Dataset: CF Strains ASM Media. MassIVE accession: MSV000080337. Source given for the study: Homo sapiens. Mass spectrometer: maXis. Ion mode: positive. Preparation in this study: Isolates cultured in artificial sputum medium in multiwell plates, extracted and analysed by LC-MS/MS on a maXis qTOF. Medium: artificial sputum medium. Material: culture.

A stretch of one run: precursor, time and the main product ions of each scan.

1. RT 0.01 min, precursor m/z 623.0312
# Vs > 50 %
540.0037; 623.0329
# S 15–50 %
351.9600; 413.9761; 415.9650; 475.9898; 477.9940; 541.0099; 558.0172
# M 4–15 %
332.9712; 353.9537; 393.9670; 456.9879; 457.9843

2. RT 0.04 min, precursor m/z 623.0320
# Vs > 50 %
540.0093; 623.0318
# S 15–50 %
208.9646; 393.9698; 413.9775; 415.9713; 416.9654; 455.9901; 475.9933; 477.9880; 558.0193
# M 4–15 %
267.9408; 371.9714; 541.0121

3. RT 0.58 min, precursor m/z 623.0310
# Vs > 50 %
540.0034; 623.0287
# S 15–50 %
311.9453; 351.9659; 393.9749; 413.9739; 415.9680; 475.9958; 477.9929; 558.0181
# M 4–15 %
455.9898; 457.9821; 539.9140; 541.0042

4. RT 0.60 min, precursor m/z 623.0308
# Vs > 50 %
540.0048; 623.0295
# S 15–50 %
331.9680; 332.9493; 413.9763; 415.9773; 475.9934; 477.9910
# M 4–15 %
270.9492; 385.1587; 455.9920; 541.0182; 559.0228; 616.9634

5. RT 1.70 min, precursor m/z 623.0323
# Vs > 50 %
475.9939; 540.0056; 623.0295
# S 15–50 %
247.9375; 289.9391; 291.9370; 331.9479; 393.9696; 455.9873; 457.9724; 477.9887; 479.0084; 541.0059; 558.0158

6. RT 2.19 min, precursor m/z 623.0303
# Vs > 50 %
540.0046; 623.0324
# S 15–50 %
289.9464; 331.9536; 414.9710; 455.9832; 457.9768; 475.9977; 477.9850; 540.0911; 541.0085; 558.0156
# M 4–15 %
411.9815; 450.8445

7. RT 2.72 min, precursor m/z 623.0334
# Vs > 50 %
477.9906; 540.0056; 558.0155; 623.0304
# S 15–50 %
136.0650; 287.9383; 331.9458; 351.9648; 393.9719; 413.9783; 455.9877; 475.9954; 478.9783; 541.0117

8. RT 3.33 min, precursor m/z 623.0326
# Vs > 50 %
540.0062; 623.0302
# S 15–50 %
331.9584; 373.9570; 415.9720; 476.0017; 477.9882; 540.0747; 541.0085
# M 4–15 %
202.1645; 435.9692; 455.9848; 556.6469; 558.0145

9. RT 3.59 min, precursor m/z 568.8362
# Vs > 50 %
230.1127
# S 15–50 %
130.9993; 169.1320; 230.1551; 231.1142; 237.1145; 243.1334; 310.7244; 392.1296; 486.7550
# M 4–15 %
79.0175; 170.1314; 226.1199; 413.2455

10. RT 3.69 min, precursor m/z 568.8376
# Vs > 50 %
230.1141
# S 15–50 %
213.0870
# M 4–15 %
129.1100; 197.1242; 212.1025; 214.0919; 226.1216; 231.1166; 242.1581; 313.2491; 329.1743; 335.1798; 359.1585; 553.3463

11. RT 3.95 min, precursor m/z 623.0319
# Vs > 50 %
540.0052; 623.0317
# S 15–50 %
125.9916; 235.1429; 245.1291; 247.9927; 263.1401; 288.9294; 290.9265; 329.9619; 475.9988; 477.9895; 494.0106; 558.0121

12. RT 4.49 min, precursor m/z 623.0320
# Vs > 50 %
540.0062; 623.0253
# S 15–50 %
349.9662; 393.9683; 415.9820; 416.9675; 455.9885; 477.9848; 540.1028; 541.0137; 558.0187; 620.6115
# M 4–15 %
444.8122; 475.9924

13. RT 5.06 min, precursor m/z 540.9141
# Vs > 50 %
352.9475; 354.9449; 379.0330; 381.0315
# S 15–50 %
153.0007; 200.9551; 210.0677; 353.9525; 380.0345; 382.0334; 538.9100; 540.9138
# M 4–15 %
202.9529; 355.9475

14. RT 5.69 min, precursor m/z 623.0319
# Vs > 50 %
540.0034; 623.0331
# S 15–50 %
393.9692; 475.9938; 477.9839
# M 4–15 %
264.2695; 274.9297; 282.2814; 400.8651; 408.0289; 494.0076; 495.9844; 558.0270; 621.4149

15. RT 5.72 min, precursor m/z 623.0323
# Vs > 50 %
393.9655; 477.9886; 540.0084; 623.0345
# S 15–50 %
289.9434; 310.0209; 326.1830; 416.9634; 455.9894; 456.9904; 476.0029; 540.0544; 541.0008; 602.0184

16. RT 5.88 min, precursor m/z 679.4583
# Vs > 50 %
679.4610
# S 15–50 %
622.0162
# M 4–15 %
244.1076; 270.9553; 309.2265; 328.1421; 380.7507; 437.1899; 474.8662; 503.0324; 527.0398; 587.0137; 631.6191; 639.0598

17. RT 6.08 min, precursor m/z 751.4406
# Vs > 50 %
437.1943
# S 15–50 %
438.1952
# M 4–15 %
135.0766; 149.0148; 204.0822; 220.2504; 261.8804; 265.1751; 296.8218; 318.7791; 335.2137; 439.1987; 454.1851; 469.0086

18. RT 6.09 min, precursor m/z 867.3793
# Vs > 50 %
453.1680
# S 15–50 %
437.1880
# M 4–15 %
211.2289; 303.1810; 367.2234; 368.2948; 425.1702; 453.2621; 454.1698; 455.1676; 455.2194; 518.3005; 606.5343; 705.0319

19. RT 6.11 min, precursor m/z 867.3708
# Vs > 50 %
453.1654
# S 15–50 %
454.1705; 455.1691
# M 4–15 %
310.2302; 390.3048; 417.2228; 437.1908; 438.1866; 453.2448; 454.0026
# W ≤ 4 %
137.1264; 453.2314; 456.1842; 659.2208

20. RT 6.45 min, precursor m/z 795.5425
# Vs > 50 %
795.5428
# S 15–50 %
133.0627; 175.1304; 176.1314; 302.3097; 339.2499; 343.1641; 437.1902; 543.0964; 566.3094; 595.2690; 611.2350; 777.6947; 793.3387

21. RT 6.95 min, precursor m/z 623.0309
# Vs > 50 %
477.9878; 540.0049; 558.0106; 623.0364
# S 15–50 %
89.0631; 172.9904; 187.1465; 271.9470; 283.0197; 393.9662; 475.9904; 478.9911; 504.3491; 541.0092

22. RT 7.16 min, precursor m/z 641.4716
# Vs > 50 %
343.2219
# S 15–50 %
344.2242
# M 4–15 %
89.0632; 114.9818; 139.0258; 152.0931; 167.1013; 227.1951; 293.1725; 337.2102; 345.2038; 345.2418; 350.2933; 465.2415

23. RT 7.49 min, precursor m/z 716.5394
# Vs > 50 %
420.3079
# S 15–50 %
184.0740; 421.3069; 577.5145
# M 4–15 %
140.0658; 152.9939; 313.2749; 319.2313; 393.1338; 419.1795; 419.2913; 419.3371; 422.3113; 578.5193

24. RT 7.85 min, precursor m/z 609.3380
# Vs > 50 %
609.3401
# S 15–50 %
184.0732; 321.2397
# M 4–15 %
95.0859; 110.1021; 164.9188; 194.1034; 235.1625; 247.1265; 263.1461; 311.2548; 322.2381; 332.2635; 341.1928

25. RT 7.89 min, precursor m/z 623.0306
# Vs > 50 %
321.2395; 540.0049
# S 15–50 %
287.0037; 311.3065; 322.2463; 329.9635; 351.9655; 393.9667; 475.9945; 477.9877; 558.0280; 620.3671; 620.4492; 623.0350

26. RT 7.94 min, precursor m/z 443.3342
# Vs > 50 %
443.3317
# M 4–15 %
91.0533; 102.0917; 105.0676; 107.0822; 121.0647; 135.1183; 142.9509; 184.0701; 185.1369; 216.1282; 345.3219; 370.1916; 384.3046

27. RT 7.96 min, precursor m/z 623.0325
# Vs > 50 %
477.9926; 540.0086; 623.0316
# S 15–50 %
83.9079; 88.0418; 217.1639; 264.2688; 285.1881; 321.2418; 322.2482; 349.9621; 393.9642; 455.9871; 475.9911

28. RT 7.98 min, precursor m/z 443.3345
# Vs > 50 %
443.3337
# S 15–50 %
312.2297; 341.3162
# M 4–15 %
103.0863; 133.0788; 140.9968; 145.1003; 173.1002; 197.0699; 226.9324; 248.1620; 357.1835; 389.2499; 420.1807

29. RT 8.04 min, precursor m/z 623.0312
# Vs > 50 %
623.0359
# S 15–50 %
174.0955; 321.2426; 393.9763; 455.9863; 483.4094; 540.0020; 558.0067
# M 4–15 %
125.1004; 244.0985; 264.2708; 328.1460; 478.9107; 526.7574

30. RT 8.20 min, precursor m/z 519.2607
# Vs > 50 %
519.2612
# S 15–50 %
227.0252; 432.4522
# M 4–15 %
89.0650; 124.1107; 136.0580; 144.9948; 232.1845; 247.0077; 249.1054; 304.2274; 347.2155; 377.2370; 437.3147

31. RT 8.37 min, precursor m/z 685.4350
# Vs > 50 %
353.2663
# S 15–50 %
354.2689
# M 4–15 %
91.0438; 205.1173; 208.0975; 351.2423; 353.7571; 354.3263; 355.2726; 357.1495; 547.4746; 548.4691; 580.8749; 685.4319

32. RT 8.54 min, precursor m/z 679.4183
# Vs > 50 %
379.2812; 679.4151
# S 15–50 %
184.0722; 325.2100; 325.2679; 351.2621; 353.2654; 380.2900; 551.3251; 552.3308; 607.3856; 663.4438
# M 4–15 %
319.2550; 321.2706

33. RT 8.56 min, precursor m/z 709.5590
# Vs > 50 %
379.2815
# S 15–50 %
353.2671; 380.2843
# M 4–15 %
164.0102; 176.9979; 184.0767; 349.2709; 353.3470; 354.2699
# W ≤ 4 %
185.0791; 335.1364; 351.2426; 381.2856; 432.2088

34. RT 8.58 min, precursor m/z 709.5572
# Vs > 50 %
379.2822
# S 15–50 %
353.2648; 354.2683; 380.2856
# M 4–15 %
111.1141; 184.0757; 185.0762; 212.0909; 294.9892; 337.2099; 338.1998; 381.2897; 381.3639; 427.1484

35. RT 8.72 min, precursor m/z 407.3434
# Vs > 50 %
407.3422
# S 15–50 %
264.2727
# M 4–15 %
86.0961; 128.0479; 182.0836; 184.0752; 195.0979; 283.3214; 290.2484; 307.3072; 323.3028; 338.2037; 363.3599; 405.3275

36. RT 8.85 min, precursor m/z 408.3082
# Vs > 50 %
182.0874; 184.0723
# S 15–50 %
86.0950; 96.0811; 181.1529; 195.0854; 209.1140; 210.1905; 211.2033; 220.1711; 250.1819; 264.2659; 267.9732; 292.1625

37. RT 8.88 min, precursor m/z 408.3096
# Vs > 50 %
184.0726
# S 15–50 %
91.0533; 109.1055; 135.1161; 145.0501; 150.0920; 179.0295; 182.0841; 184.0998; 186.0767; 221.1707; 256.9854; 264.2667; 276.2329

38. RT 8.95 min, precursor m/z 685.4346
# Vs > 50 %
685.4362
# S 15–50 %
184.0730; 547.4706
# M 4–15 %
137.0661; 155.0069; 237.2226; 256.2368; 321.1687; 339.2498; 417.3289; 429.3368; 553.3433; 609.4314; 683.2616

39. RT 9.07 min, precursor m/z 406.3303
# Vs > 50 %
86.0630; 86.0980; 115.0416; 125.0005; 166.0777; 179.0882; 184.0731; 186.1149; 221.1724; 361.3285
# S 15–50 %
83.9280; 111.0473; 182.0894; 368.3985

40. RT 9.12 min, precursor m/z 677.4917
# Vs > 50 %
663.4517
# S 15–50 %
104.0836; 117.0903; 177.1503; 204.1475; 233.1766; 234.1789; 280.2644; 535.4701; 551.3276; 577.5113; 607.3862; 608.3920; 664.4601

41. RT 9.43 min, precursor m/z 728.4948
# Vs > 50 %
685.4342
# S 15–50 %
184.0728; 542.4793; 589.5245; 591.5337; 686.4395; 687.4301; 728.5018
# M 4–15 %
117.0880; 157.1224; 164.0162; 203.1403; 204.1416; 313.2731

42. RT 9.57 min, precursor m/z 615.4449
# Vs > 50 %
615.4435
# S 15–50 %
101.0718
# M 4–15 %
147.1160; 165.9672; 184.8960; 196.9999; 213.0703; 222.0803; 259.1372; 269.2271; 324.8985; 366.2982; 518.4091; 552.4332

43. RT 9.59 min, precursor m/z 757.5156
# Vs > 50 %
184.0746
# S 15–50 %
117.0906; 175.1321; 186.1212; 215.1444; 351.2573; 515.3331; 599.5075; 617.5266
# M 4–15 %
157.1028; 244.1746; 581.3016; 619.5262; 757.5208

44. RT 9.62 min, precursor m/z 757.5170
# Vs > 50 %
184.0729
# S 15–50 %
186.1227; 233.1745; 757.5141
# M 4–15 %
117.1167; 175.1330; 200.1205; 215.1386; 242.2757; 242.3004; 339.2878; 617.5245; 697.4819; 755.5129

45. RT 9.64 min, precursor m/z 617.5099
# Vs > 50 %
540.0089; 615.4547; 615.5787; 617.5051
# S 15–50 %
137.1383; 145.1026; 247.9270; 264.2663; 265.9430; 329.2424; 331.2463; 477.9996; 598.5588; 615.6401

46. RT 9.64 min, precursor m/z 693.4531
# Vs > 50 %
691.5118; 693.4557
# S 15–50 %
239.2406; 367.3188; 437.2112; 505.3532; 552.4933
# M 4–15 %
169.9630; 211.0998; 223.1660; 283.2810; 311.2889; 549.4874; 551.5067

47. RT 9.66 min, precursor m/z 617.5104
# Vs > 50 %
540.0034; 615.5845; 617.5046
# S 15–50 %
126.0000; 133.0855; 291.9377; 335.2263; 335.3104; 413.9730; 518.3094; 540.1350; 573.2582; 610.6042; 615.4489

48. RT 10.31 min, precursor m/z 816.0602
# Vs > 50 %
184.0747
# S 15–50 %
186.1200; 370.3675; 379.2360; 634.6151; 796.6713; 797.6814; 798.6807
# M 4–15 %
86.1201; 215.1530; 302.2199; 616.5915; 794.4051; 814.5593

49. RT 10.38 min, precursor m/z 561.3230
# Vs > 50 %
282.2797; 310.3107
# S 15–50 %
281.2923; 299.3026; 327.3316; 559.3784; 559.5206; 561.3279
# M 4–15 %
94.0748; 177.1351; 307.1160; 309.3271; 363.1733; 364.1821

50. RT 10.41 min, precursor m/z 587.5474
# Vs > 50 %
587.5469
# M 4–15 %
156.1426; 163.1522; 244.8476; 249.1683; 443.7737; 481.3805; 535.5582; 545.3500; 547.3996; 566.5111; 583.4078; 584.5511; 585.5497

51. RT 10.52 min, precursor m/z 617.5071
# Vs > 50 %
182.9656; 209.1451; 211.0901; 216.9848; 264.2667; 351.9772; 477.9922; 531.2643; 547.3704; 615.4814; 615.5826; 617.5065
# S 15–50 %
387.4119; 445.4493

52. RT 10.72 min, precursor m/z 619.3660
# Vs > 50 %
264.2653; 540.0059; 619.3645
# S 15–50 %
207.1295; 265.2745; 277.2083; 476.7728; 477.9944; 502.1862; 558.0090; 573.3615; 573.4636; 617.3891; 617.5212

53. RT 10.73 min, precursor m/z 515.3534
# Vs > 50 %
515.3545
# S 15–50 %
283.2612; 311.2997; 318.8017; 343.0759; 381.7974; 513.3785; 513.5286
# M 4–15 %
109.1034; 163.1497; 207.1008; 230.1901; 256.2656; 412.2800

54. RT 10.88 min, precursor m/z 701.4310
# Vs > 50 %
184.0727; 701.4325
# S 15–50 %
264.2689; 265.2742; 563.5020; 564.5030
# M 4–15 %
185.0806; 397.7512; 519.4855; 520.5106; 561.4896; 564.5335; 605.5413; 698.9597

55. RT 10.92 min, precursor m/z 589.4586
# Vs > 50 %
587.5455
# S 15–50 %
81.0733; 163.1444; 231.0169; 259.0924; 264.2710; 282.9163; 291.2114; 303.2364; 308.2833; 310.3107; 468.3803; 534.3895; 565.2996

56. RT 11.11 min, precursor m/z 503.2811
# Vs > 50 %
503.2814
# S 15–50 %
124.1106; 149.0197; 457.2835; 458.2837
# M 4–15 %
107.9643; 152.0365; 154.1888; 227.0910; 342.7663; 357.1919; 405.2991; 486.4480; 501.5177

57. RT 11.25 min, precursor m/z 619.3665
# Vs > 50 %
264.2712; 619.3651
# S 15–50 %
135.1090; 224.0043; 252.2710; 264.2278; 265.2720; 281.2273; 477.9922; 540.0083; 573.3569; 584.5172; 615.6010; 616.4940

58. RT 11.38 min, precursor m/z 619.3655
# Vs > 50 %
262.2496; 264.2677; 265.2704; 282.2759; 540.0103; 617.5799; 619.3691
# S 15–50 %
227.1479; 241.1630; 331.9702; 453.2918; 602.0341; 604.6028; 617.3940

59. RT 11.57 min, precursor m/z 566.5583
# Vs > 50 %
264.2692
# S 15–50 %
281.2937; 282.2789; 299.3036; 310.3091; 311.3182; 327.3321
# M 4–15 %
121.1000; 201.0698; 252.2767; 265.2799; 284.2955; 300.2850; 563.3325

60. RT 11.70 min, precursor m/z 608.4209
# Vs > 50 %
608.4218
# M 4–15 %
167.1041; 189.1728; 200.1209; 204.0970; 217.1057; 241.2253; 310.3154; 377.3498; 401.9735; 443.1925; 548.4473; 560.6226; 564.5568

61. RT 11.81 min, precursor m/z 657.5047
# Vs > 50 %
657.5054
# S 15–50 %
107.0922; 143.1455; 212.0702; 221.0267; 249.1520; 319.2196; 321.2390; 655.5153
# M 4–15 %
284.2685; 286.1047; 327.2601; 345.2471; 586.6132

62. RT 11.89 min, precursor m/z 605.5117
# Vs > 50 %
603.4128
# S 15–50 %
81.0719; 97.1050; 171.1042; 264.2608; 282.2758; 323.2490; 323.2690; 324.2873; 476.3247; 531.0010; 603.5342; 603.9104; 605.5105

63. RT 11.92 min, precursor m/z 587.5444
# Vs > 50 %
474.3126; 587.5455
# S 15–50 %
418.2999; 475.3209; 531.3733
# M 4–15 %
136.0625; 177.1246; 229.1415; 282.1713; 284.9596; 362.1913; 399.2271; 440.1208; 477.3280

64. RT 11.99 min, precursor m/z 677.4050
# Vs > 50 %
677.4039
# S 15–50 %
85.1064; 116.0519; 131.0067; 214.1363; 230.1051; 257.2300; 347.0222; 348.9802; 378.3335; 505.5001; 568.3198; 663.4582; 674.6204

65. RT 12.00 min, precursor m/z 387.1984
# Vs > 50 %
387.1942
# S 15–50 %
174.0899; 176.1391; 214.1888; 217.1079; 241.1196; 298.2824; 324.2716; 324.3216; 385.2626
# M 4–15 %
341.1892; 342.2143; 384.4403; 385.3212

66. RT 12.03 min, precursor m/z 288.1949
# Vs > 50 %
175.0626; 186.0538; 288.1922
# S 15–50 %
146.0609; 176.0687; 187.0541; 188.0690; 189.0744; 286.1844
# M 4–15 %
147.0699; 163.0550; 202.0845; 216.1361; 284.0970

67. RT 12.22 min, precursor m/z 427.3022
# Vs > 50 %
427.3013
# S 15–50 %
227.2075; 425.2866
# M 4–15 %
90.9810; 95.0858; 111.0029; 122.0573; 131.0318; 184.8905; 298.2205; 315.1477; 380.9015; 385.2357; 424.4733

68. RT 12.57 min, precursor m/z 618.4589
# Vs > 50 %
560.4969
# S 15–50 %
561.4995; 616.5835
# M 4–15 %
80.9481; 121.1018; 154.0901; 264.2676; 280.2712; 351.9557; 411.9696; 548.5484; 560.5555; 573.3605; 615.5861

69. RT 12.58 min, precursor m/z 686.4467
# Vs > 50 %
560.4990
# S 15–50 %
561.5027
# M 4–15 %
164.0089; 225.8854; 301.0148; 344.2216; 452.9745; 489.1086; 549.9320; 562.5309; 629.3731; 647.4592; 653.7515; 683.4901

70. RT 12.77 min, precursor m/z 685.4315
# Vs > 50 %
685.4291
# S 15–50 %
683.4103
# M 4–15 %
85.1082; 149.1285; 280.3038; 418.2582; 498.2853; 537.3947; 539.3904; 553.2078; 610.5637; 681.2606; 682.6674; 683.5684

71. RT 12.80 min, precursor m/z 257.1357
# Vs > 50 %
175.0631
# S 15–50 %
118.0674; 128.0524; 130.0645; 133.0514; 146.0597; 147.0680; 176.0703; 186.0541; 188.0710; 202.0832
# M 4–15 %
172.0687; 200.0671; 203.0812

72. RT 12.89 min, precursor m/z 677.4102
# Vs > 50 %
495.2646; 551.3275; 607.3898; 663.4543
# S 15–50 %
496.2675; 552.3298; 608.3912
# M 4–15 %
439.2032; 440.2034; 495.3449; 664.4561; 677.4082
# W ≤ 4 %
383.1350; 665.4582

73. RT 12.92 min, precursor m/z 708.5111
# Vs > 50 %
551.3306; 607.3900; 663.4525
# S 15–50 %
495.2634; 552.3307; 608.3962; 664.4593
# M 4–15 %
203.1295; 288.2075; 333.1815; 496.2650; 497.2671; 609.3979; 687.4691

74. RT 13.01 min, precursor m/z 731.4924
# Vs > 50 %
686.4352; 687.4423
# S 15–50 %
688.4423
# M 4–15 %
184.0730; 355.7787; 495.2479; 589.6788; 608.3900; 617.5144; 643.9218; 672.7114; 689.4573; 691.0187; 727.4642

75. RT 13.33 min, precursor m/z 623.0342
# Vs > 50 %
80.9554; 477.9899; 540.0114; 558.0189; 623.0319
# S 15–50 %
246.9642; 373.9669; 375.8872; 387.2642; 393.9926; 416.0065; 457.3559; 477.2766; 535.7652

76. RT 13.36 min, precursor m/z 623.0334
# Vs > 50 %
540.0064; 558.0183; 623.0338
# S 15–50 %
198.1710; 270.0076; 374.9436; 393.9744; 455.9850; 468.3896; 477.9903; 540.0990; 541.0027; 541.9994; 552.7845

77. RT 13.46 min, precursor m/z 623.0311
# Vs > 50 %
540.0037; 623.0347
# S 15–50 %
224.0280; 393.9712; 475.9860; 477.9899; 558.0192
# M 4–15 %
125.9889; 182.9483; 264.2729; 352.9455; 440.8719; 455.9865; 602.0471

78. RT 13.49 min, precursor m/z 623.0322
# Vs > 50 %
477.9880; 540.0064; 623.0323
# S 15–50 %
186.9669; 415.9731; 455.9839; 457.9783; 475.9923; 486.1454; 541.0120; 558.0093
# M 4–15 %
268.9890; 393.9745; 447.2808

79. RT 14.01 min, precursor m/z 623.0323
# Vs > 50 %
540.0047; 623.0348
# S 15–50 %
270.0008; 311.9453; 331.9478; 353.9583; 393.9696; 413.9787; 455.9885; 457.9797; 475.9970; 477.9887; 541.0120; 558.0156
